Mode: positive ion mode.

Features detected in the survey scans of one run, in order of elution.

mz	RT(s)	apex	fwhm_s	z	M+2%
304.969	793	2.3e1	5	-	-
711.466	793	1.0e1	3	-	-
140.995	794	3.4e1	10	-	-
506.265	794	2.2e1	6	-	-
542.177	794	1.3e1	5	-	-
637.140	794	1.0e1	5	-	-
182.965	795	3.7e1	4	-	-
270.096	795	6.3e1	10	-	-
918.517	795	1.5e1	3	-	-
443.323	795	1.1e1	4	-	-
515.308	795	1.0e1	3	-	-
270.099	796	5.8e1	8	-	-
184.985	796	5.6e1	23	-	-
112.956	796	8.2e0	4	-	-
536.188	796	3.9e1	12	-	-
284.915	796	1.5e1	6	-	-
158.965	797	3.6e1	12	-	-
1023.414	797	8.1e0	4	-	-
291.109	797	1.8e1	8	-	-
917.503	798	3.7e1	7	1	-
353.275	798	2.7e1	4	-	-
300.983	798	2.5e1	8	-	-
115.963	798	2.5e1	6	-	-
304.977	798	2.2e1	3	-	-
291.604	798	2.2e1	4	-	-
117.963	798	1.2e1	5	-	-
502.373	798	9.1e0	2	-	-
917.519	798	2.7e1	11	-	-
538.193	798	2.2e1	7	-	-
947.510	798	1.4e1	5	-	-
488.367	798	1.4e1	4	-	-
965.537	799	5.5e1	14	-	-
184.989	799	4.9e1	3	-	-
290.611	799	4.9e1	21	-	-
491.281	799	4.6e1	15	-	-
540.192	799	3.4e1	4	-	-
156.989	799	1.3e1	5	-	-
101.507	799	9.4e0	4	-	-
271.096	799	3.0e1	11	1	-
473.264	799	3.0e1	5	-	-
